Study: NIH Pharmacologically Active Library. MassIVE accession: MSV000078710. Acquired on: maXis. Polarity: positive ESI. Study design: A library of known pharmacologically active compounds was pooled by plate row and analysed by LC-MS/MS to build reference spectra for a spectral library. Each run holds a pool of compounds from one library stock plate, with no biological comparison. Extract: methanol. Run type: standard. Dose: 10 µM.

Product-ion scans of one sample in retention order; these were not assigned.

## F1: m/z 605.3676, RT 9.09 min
<x>537.393 538.401 565.437 603.404 577.489 94.065 539.217 603.562 357.976 564.349 585.533 479.890 517.354 306.248 557.495 161.135 269.129 318.979 439.195 499.400 550.795 519.448 539.357 441.212 540.390 602.488 402.880 403.200 465.103 562.412 541.024 542.488 568.290 135.117 531.479 539.395</x>
<height>100 25 11 10 8 8 8 7 7 7 7 6 6 6 6 6 6 6 6 6 6 5 5 5 5 5 5 5 5 5 5 5 5 5 5 5</height>

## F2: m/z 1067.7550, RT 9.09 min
<x>553.376 554.382 537.387 313.178 538.394 551.413 555.370 314.182 551.479 529.517 539.388 121.064 183.205 859.101 568.888 193.112 158.965 535.138 537.462 558.868 372.410 522.278 263.206 369.217 540.388 553.995 552.323 552.409 554.444 201.002 345.002 376.095 550.622 552.468 553.503 555.457</x>
<height>100 47 38 31 29 27 15 15 13 10 9 9 8 8 8 8 8 8 8 8 7 7 7 7 7 7 7 7 7 7 7 7 6 6 6 6</height>

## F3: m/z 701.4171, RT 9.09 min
<x>645.365 646.374 699.445 226.950 479.258 698.478 147.049 179.085 226.278 182.188 136.109 697.450 142.934 311.295 442.225 698.978 699.343 699.014 186.148 193.046 394.238 463.049 298.206 684.553 663.353 435.275 159.121 699.490 701.410 342.231 361.029 489.279 630.336 647.364 162.056 203.068</x>
<height>100 72 53 47 40 40 34 33 33 32 31 31 30 30 30 30 28 27 26 26 26 26 24 24 24 23 23 23 23 22 22 22 22 22 21 21</height>

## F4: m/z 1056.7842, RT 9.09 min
<x>537.394 538.397 539.395 540.396 541.395</x>
<height>100 88 50 12 2</height>

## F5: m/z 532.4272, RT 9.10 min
<x>143.016 115.021 105.000 161.024 145.014 144.021 89.005 133.033 117.017 318.787 337.238 115.041 114.962 118.024 121.100 375.289 105.039 116.019 212.126 69.008 279.166 369.211 187.150 61.024 110.912 345.212 114.854 163.033 72.906 267.023 160.827 234.986 404.180 429.291</x>
<height>100 43 21 20 15 14 11 10 9 7 6 5 5 5 5 5 5 5 5 5 5 5 5 5 5 5 5 5 5 5 5 5 5 5</height>

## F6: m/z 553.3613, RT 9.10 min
<x>550.624 313.182 551.354 551.632 315.181 314.198 551.432 509.387 153.075 283.215 243.983 174.147 133.103 406.179 142.064 264.208 296.329 219.946 263.203 440.874 551.544 133.080 296.281 510.352 549.884 118.071 243.125 156.946 273.153 298.341 397.342 468.345 551.304 383.215 465.238 551.673</x>
<height>100 97 76 49 40 33 33 28 27 26 26 25 24 24 23 23 23 22 21 21 20 19 19 19 19 19 19 18 18 18 18 18 18 17 17 17</height>

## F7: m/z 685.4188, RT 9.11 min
<x>537.391 539.407 538.403 683.427 262.141 357.069 464.249 527.357 235.126 573.025 436.239 273.068 173.076 245.016 150.127 230.136 236.159 232.102 621.398 402.289 576.346 497.289 143.091 629.388 233.950 275.771 551.412 612.410 270.217 317.318 568.498 220.058 395.017 486.746 516.825 355.067</x>
<height>100 64 51 44 42 42 40 39 38 38 37 36 36 35 33 33 33 32 32 31 31 30 29 29 28 28 27 27 26 26 26 26 26 26 26 25</height>

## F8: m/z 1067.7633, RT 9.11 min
<x>553.380 313.181 537.393 554.385 555.384 538.402 551.470 551.405 552.407 315.178 144.021 539.384 143.019 591.085 314.185 329.203 556.368 254.137 487.146 355.065 371.078 403.140 551.842 409.398 501.889 173.043 263.197 476.304 138.130 504.295 545.947 264.195 326.891 355.394 537.512 553.212</x>
<height>100 53 42 39 17 14 11 10 8 7 6 6 6 6 5 5 5 5 5 5 5 5 5 5 5 5 5 5 5 4 4 4 4 4 4 4</height>

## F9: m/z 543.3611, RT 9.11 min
<x>540.396 539.404 329.092 231.003 162.933 180.946 329.118 134.939 182.940 541.406 164.935 331.098 273.038 171.114 194.923 405.158 146.938 155.040 371.255 181.030 167.004 171.020 220.986 505.378 239.185 147.119 147.938 178.936 253.018 353.120 431.372 211.214 277.070 96.093 102.970 120.928</x>
<height>100 94 76 73 70 70 69 66 60 57 55 52 51 50 50 48 47 47 46 45 44 44 44 44 43 42 42 42 42 42 42 41 41 40 40 40</height>

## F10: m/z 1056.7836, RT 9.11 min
<x>538.398 537.394 539.396 540.396 541.402</x>
<height>100 92 54 11 3</height>

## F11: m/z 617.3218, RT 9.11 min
<x>240.958 577.337 409.145 579.333 242.958 222.952 578.341 411.141 241.961 168.935 162.935 220.992 410.149 329.107 180.947 247.026 198.934 580.338 188.946 405.134 245.010 218.996 412.152 221.966 516.893 243.965 107.889 128.963 245.131 219.170 175.070 185.942 234.962 576.466 135.115 157.016</x>
<height>100 43 36 35 31 23 19 15 14 14 11 10 9 8 8 6 6 6 6 6 5 5 5 5 5 5 5 5 5 5 5 5 5 4 4 4</height>

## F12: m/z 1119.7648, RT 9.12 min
<x>537.395 538.400 539.403 259.170 215.143 602.531 663.440 247.245 158.966 143.048 570.807 850.454 1058.780 537.216 947.654 470.790 533.932 551.398 145.026 235.902 458.349 785.654 865.548 537.467 265.948 539.331 535.216 610.518 247.198 291.719 369.213 407.279 509.781 529.966 538.135 290.147</x>
<height>100 36 22 15 10 9 9 8 7 7 7 6 6 6 6 6 6 6 5 5 5 5 5 5 5 5 5 5 5 5 5 5 5 5 5 5</height>

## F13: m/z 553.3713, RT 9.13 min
<x>313.182 314.183 551.625 551.424 312.174 315.177 263.196 551.327 109.065 199.094 138.046 127.053 91.056 119.085 231.218 220.197 195.028 298.351 347.172 206.185 167.944 161.135 249.142 285.251 251.154 333.117 149.132 550.626 458.170 164.143 356.208 373.401 419.222 72.909 163.074 207.975</x>
<height>100 15 14 12 12 11 10 9 8 7 7 7 7 7 7 6 6 6 6 6 6 6 6 6 6 6 5 5 5 5 5 5 5 5 5 5</height>

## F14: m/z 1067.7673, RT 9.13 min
<x>313.180 553.386 554.392 537.393 555.384 314.182 263.199 538.391 315.182 316.185 551.403 552.414 554.451 303.121 383.328 300.134 233.046 256.169 353.228 97.989 118.097 525.402 552.357 552.576 137.140 552.248 765.335 117.029 199.139 216.189 1039.644 178.029 376.241 248.267 272.706 395.234</x>
<height>100 98 52 26 18 17 12 7 6 6 6 5 4 4 4 4 4 4 4 3 3 3 3 3 3 3 3 3 3 3 3 3 3 3 3 3</height>

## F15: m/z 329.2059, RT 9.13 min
<x>162.937 180.944 134.943 120.927 146.938 116.929 154.963 140.998 136.937 289.086 86.919 210.971 224.988 145.016 186.975 163.944 202.967 222.928 91.056 148.991 150.982 151.060 206.957 221.848 124.953 270.089 92.910 115.105 153.022 216.169 144.939 164.812 262.989 138.973 147.972 154.935</x>
<height>100 77 75 51 45 44 40 39 36 33 32 32 30 29 29 28 28 28 27 27 27 27 27 27 27 27 26 26 26 26 25 25 25 25 25 25</height>

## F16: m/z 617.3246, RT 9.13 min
<x>240.960 577.330 242.956 578.337 409.150 579.320 329.109 579.339 259.029 241.960 411.144 222.947 287.055 167.037 168.933 182.938 178.933 180.947 230.998 410.154 162.935 188.946 218.997 331.110 221.005 220.974 240.925 224.959 188.037 190.939 361.748 110.111 118.093 332.135 122.100 505.194</x>
<height>100 72 40 33 30 23 23 18 17 16 15 15 15 14 14 14 13 13 12 11 11 11 10 10 9 9 9 8 8 8 8 8 8 8 7 7</height>

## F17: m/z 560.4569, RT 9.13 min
<x>228.177 557.405 435.146 123.116 400.845 109.106 119.085 165.155 318.137 315.148 227.198 557.499 249.255 277.244 340.929 558.623 137.128 149.129 557.325 506.277 522.282 363.275 435.370 463.391 188.141 455.252 521.391 523.385 558.483 343.340 349.255 363.199 379.325 547.357 324.922 184.031</x>
<height>100 94 92 90 90 88 88 88 88 87 85 85 83 81 81 81 79 79 79 77 77 71 69 69 67 65 65 65 65 62 62 62 62 60 58 56</height>

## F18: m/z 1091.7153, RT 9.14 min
<x>577.333 579.337 409.150 578.342 240.958 537.396 411.146 410.153 242.954 502.879 581.346 580.317 142.988 557.871 580.841 321.187 241.963 329.263 537.989 243.961 344.248 144.073 359.382 543.481 143.014 397.168 1088.708 663.491 545.324 811.991 226.956 238.084 412.129 459.057 308.883 539.425</x>
<height>100 49 24 22 17 17 17 15 12 10 10 10 9 8 8 8 8 8 8 7 7 7 7 7 7 7 7 7 7 7 7 7 6 6 6 6</height>

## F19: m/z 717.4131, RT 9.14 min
<x>497.279 441.213 498.274 673.449 420.311 173.114 146.106 251.056 332.145 713.510 160.989 156.090 193.165 444.471 203.133 442.234 172.117 336.953 572.346 191.944 224.077 601.436 680.138 302.196 320.246 334.121 499.274 639.584 121.107 246.873 403.156 500.940 149.093 199.150 202.150 235.050</x>
<height>100 32 30 21 21 20 19 18 18 17 17 16 16 16 16 16 15 15 15 14 14 14 14 14 14 14 14 13 13 13 13 13 13 13 13 13</height>

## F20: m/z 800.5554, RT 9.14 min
<x>543.878 543.367 544.366 542.882 749.358 537.387 751.352 218.998 329.104 605.328 405.140 180.943 377.165 509.148 750.365 252.972 283.181 463.293 216.990 248.988 215.041 542.388 798.420 375.689 216.945 285.157 57.089 149.061 276.079 277.050 263.035 333.099 437.120 545.390 747.354 459.773</x>
<height>100 95 70 69 65 64 63 59 54 54 43 40 40 40 37 37 37 37 36 35 34 34 34 33 32 32 31 31 31 31 30 30 29 29 29 28</height>

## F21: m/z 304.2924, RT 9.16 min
<x>212.237 162.935 246.089 134.096 144.933 91.034 181.089 230.193 120.076 216.872 106.065 158.952 172.943 59.890 91.056 180.945 222.878 162.087 190.944 247.023 134.942 105.073 173.030 272.141 287.150 288.174 147.092 206.191 204.981 271.134 302.227 148.003 244.113 182.027 212.265 135.117</x>
<height>100 68 49 48 46 45 43 42 41 41 41 41 39 38 38 38 38 37 37 36 34 33 32 32 31 31 30 30 29 29 29 28 23 16 16 14</height>

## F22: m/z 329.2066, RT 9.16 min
<x>162.937 180.945 134.939 148.932 236.964 218.985 140.994 116.932 120.924 164.943 164.970 131.002 146.986 235.994 162.967 185.129 136.958 144.937 170.994 160.942 245.010 102.921 118.983 118.944 160.921 163.938 224.756 226.979 232.005 124.960 142.154 184.939 240.265 219.064 146.952 165.024</x>
<height>100 49 43 38 32 26 24 23 19 19 19 19 19 19 18 18 18 18 18 17 17 17 17 17 17 17 16 16 16 16 16 16 16 16 15 15</height>

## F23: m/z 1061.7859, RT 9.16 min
<x>553.390 313.179 531.408 105.001 537.393 345.207 273.189 532.401 97.102 169.195 543.875 459.277 177.020 538.401 551.383 403.128 543.367 545.351 363.220 346.212 274.187 48.078 314.195 289.083 247.994 76.093 144.016 106.995 552.383 292.197 180.949 421.160 545.378 595.865 291.196 303.131</x>
<height>100 70 63 60 56 43 37 24 20 19 19 17 17 17 16 16 16 16 15 15 14 13 12 11 11 11 11 10 10 10 10 10 10 10 10 10</height>

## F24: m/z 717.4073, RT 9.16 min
<x>497.279 441.220 151.113 714.914 216.980 334.881 466.236 478.338 499.281 573.368 129.991 389.258 274.052 533.628 226.940 428.413 571.772 594.666 197.930 206.926 213.110 315.204 538.408 677.447 223.050 713.526 230.888 336.891 425.805 537.257 133.100 357.133 536.709 702.420 537.395 626.329</x>
<height>100 37 33 22 21 21 20 20 20 20 20 20 19 18 18 18 18 17 17 17 17 16 16 16 16 16 15 15 15 15 14 14 14 14 14 14</height>

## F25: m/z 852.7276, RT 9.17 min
<x>115.021 338.149 143.014 329.215 337.126 225.237 163.028 59.078 161.029 303.311 304.217 329.158 517.390 227.198 135.116 204.984 268.003 219.754 289.090 329.115 349.981 54.950 760.475 264.874 265.254 295.107 338.340 758.418 163.137 179.037 256.204 260.892 265.906 285.013 525.343 125.098</x>
<height>100 74 70 70 57 54 51 48 47 44 41 41 41 41 40 39 39 38 37 37 36 35 35 34 34 34 34 34 34 34 34 34 33 33 33 31</height>

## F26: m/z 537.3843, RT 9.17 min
<x>369.205 370.212 234.996 341.021 117.020 143.093 284.096 371.210 299.304 486.298 497.392 95.083 312.797 445.890 511.359 121.105 476.195 137.133 147.116 160.083 195.104 198.939 359.129 427.799 436.945 163.104 166.089 346.004 432.298 153.186 400.139 475.348 490.459</x>
<height>100 27 25 19 19 19 18 18 18 18 18 17 17 17 17 16 16 16 16 16 16 16 16 15 15 15 15 15 15 14 14 14 14</height>

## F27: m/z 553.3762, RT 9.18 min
<x>313.180 553.383 314.182 263.197 312.172 315.181 347.126 550.627 264.215 551.428 171.950 405.922 551.635 162.942 453.941 550.341 122.952 196.973 297.203 454.144 72.923 154.040 331.119 104.999 223.062 107.086 220.876 115.961 148.071 234.961 291.293 509.160 117.961 316.171 475.062</x>
<height>100 16 11 9 8 7 5 4 4 4 4 3 3 3 3 3 3 3 3 3 3 3 3 3 3 3 3 3 3 3 3 3 3 3 3</height>

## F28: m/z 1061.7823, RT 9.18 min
<x>553.388 313.178 105.000 531.411 345.209 537.395 532.400 273.189 123.011 538.401 540.399 346.214 552.401 169.198 363.220 544.882 200.258 292.200 377.195 543.373 551.391 133.038 291.193 125.127 113.128 551.925 60.075 222.281 516.096 274.192 345.168 544.668 551.885 552.353 154.985 178.024</x>
<height>100 90 78 57 44 43 37 28 25 23 21 20 18 15 15 15 14 13 12 12 12 11 11 11 10 10 10 10 10 10 10 10 10 10 9 9</height>

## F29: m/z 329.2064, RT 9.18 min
<x>162.934 164.927 152.953 180.947 146.939 134.943 136.934 163.942 186.973 178.947 104.918 177.022 92.908 130.964 209.110 236.949 258.864 158.948 222.960 204.976 182.081 188.983 190.947 202.969 228.986 146.995 103.895 232.985 303.065 128.976 172.947 178.929 182.936 211.066 230.992 273.061</x>
<height>100 64 45 43 37 36 28 27 26 26 25 25 23 23 23 23 23 23 23 22 22 22 22 22 22 21 21 21 21 20 20 20 20 20 20 20</height>

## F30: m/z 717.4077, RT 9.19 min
<x>497.276 193.169 262.860 264.868 295.139 537.416 224.074 309.114 294.888 624.746 648.422 538.406 501.358 539.393 714.435 714.483 714.892 187.086 242.864 333.128 365.729 662.676 697.891 94.972 545.412 549.366 411.147 697.402 313.197 320.973 375.940 499.292 239.880 351.155 588.947 717.403</x>
<height>100 70 55 36 35 35 33 32 32 29 28 27 27 27 27 27 27 26 26 26 26 26 26 25 25 25 25 25 24 24 24 24 23 23 23 23</height>

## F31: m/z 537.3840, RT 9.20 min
<x>369.203 370.202 406.692 297.217 373.874 90.009 368.154 145.112 181.035 241.867 425.168 501.982 535.353 231.016 282.053 371.223 481.172 189.114 459.150 127.035 198.981 335.938 450.073 145.011 168.923 534.391 97.106 106.008 200.915 224.082 315.706 380.018 273.261 423.966 501.438 502.370</x>
<height>100 87 63 55 55 51 50 50 50 50 50 49 49 48 47 47 47 46 46 44 44 44 44 43 43 43 42 41 41 41 41 41 40 40 39 38</height>

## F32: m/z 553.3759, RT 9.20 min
<x>313.178 314.184 553.383 263.203 550.615 551.420 315.175 523.278 360.163 116.027 202.965 171.014 312.171 316.173 331.096 404.153 54.065 168.830 194.126 220.122 263.894 313.007 129.141 165.938 375.994 95.079 235.956 247.013 314.138 316.818 216.980 341.925 349.106 53.015 123.014 264.213</x>
<height>100 28 17 14 8 7 7 6 5 5 5 5 5 5 4 4 4 4 4 4 4 4 4 4 4 4 4 4 4 4 4 4 4 4 4 4</height>

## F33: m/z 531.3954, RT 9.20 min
<x>105.000 143.015 115.022 106.992 106.004 104.922 133.034 202.169 216.133 88.934 169.078 123.013 162.975 273.180 98.101 119.083 170.994 175.130 284.220 103.883 127.154 161.027 219.202 239.178 288.792 97.102 177.019 101.002 186.085 159.009 352.218</x>
<height>100 52 19 11 10 8 7 7 7 7 6 6 6 6 6 6 6 6 6 6 6 6 6 6 6 6 6 5 5 5 5</height>

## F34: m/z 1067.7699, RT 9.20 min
<x>553.389 313.180 554.389 314.182 537.394 555.389 263.194 539.391 556.382 552.370 315.179 538.384 312.167 532.408 316.189 555.457</x>
<height>100 75 43 15 9 9 5 4 4 4 4 3 3 3 2 2</height>

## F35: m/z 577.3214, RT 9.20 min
<x>240.958 242.955 411.138 535.409 222.948 196.987 238.744 215.122 168.944 309.135 409.156 178.939 413.152 537.400 122.941 411.256 169.938 378.364 410.149 186.951 196.940 61.998 177.167 188.943 189.955 90.948 134.080 197.944 201.160 329.198 410.119 412.133 447.202 497.266 575.495 241.953</x>
<height>100 60 15 15 13 13 13 12 11 11 10 9 9 9 9 9 9 9 9 9 9 8 8 8 8 8 8 7 7 7 7 7 7 7 7 7</height>

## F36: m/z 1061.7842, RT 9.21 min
<x>553.388 531.400 104.999 345.205 537.392 313.182 551.874 538.426 273.190 551.413 543.350 513.384 123.008 533.427 169.192 532.411 109.095 543.860 274.193 265.964 291.197 554.399 249.004 125.129 414.860 516.163 538.398 111.119 157.800 427.268 551.523 418.081 468.762 477.342 117.930 177.172</x>
<height>100 90 62 53 40 37 24 18 17 16 16 15 14 14 14 13 12 12 12 11 11 11 11 11 10 10 10 10 10 10 10 10 10 10 10 10</height>

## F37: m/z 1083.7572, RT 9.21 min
<x>553.391 537.393 554.389 313.183 538.388 314.178 569.364 315.175 567.449 560.854 96.110 539.452 574.412 330.293 476.260 512.388 175.932 553.319 475.773 567.517 298.791 555.388 561.373 372.091 200.934 560.384 609.757 250.959 604.539 476.199 552.935 637.511 279.169 453.305 537.225 228.189</x>
<height>100 92 60 57 35 33 29 22 21 20 15 15 15 14 14 14 14 14 14 14 13 13 13 13 12 12 12 12 12 12 12 11 11 11 11 11</height>

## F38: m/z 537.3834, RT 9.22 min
<x>369.207 370.208 106.996 261.030 535.338 311.231 143.022 315.049 390.020 535.306 95.087 247.245 339.050 355.806 133.025 178.128 260.044 340.227 492.741 293.274 395.420 104.998 147.861 127.837 202.962 344.795 109.100 146.176 312.138 378.247 378.743 427.042 519.184 132.092 363.795 528.390</x>
<height>100 76 61 60 60 55 52 50 47 47 46 46 46 46 45 44 44 44 44 43 43 42 42 41 41 41 40 39 39 39 39 39 39 38 38 38</height>

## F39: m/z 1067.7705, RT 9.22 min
<x>553.387 313.179 554.393 537.395 555.392 314.187 315.180 263.201 538.398 539.380 539.392 552.369 551.374 264.198 557.402</x>
<height>100 64 36 13 8 6 5 5 4 3 3 2 2 2 2</height>

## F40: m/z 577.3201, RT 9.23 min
<x>186.960 240.957 168.933 409.143 411.150 359.212 559.526 212.143 575.387 196.951 242.956 410.153 542.274 304.352 366.910 557.626 165.021 188.966 124.122 312.268 238.916 222.943 275.275 350.074 163.944 337.794 574.517 239.936 241.972 296.123 359.363 178.941 533.389 575.490 412.771 539.418</x>
<height>100 97 75 74 59 50 48 45 45 44 44 41 40 39 39 39 39 39 37 36 35 32 32 32 31 31 29 28 28 28 28 27 27 27 25 25</height>
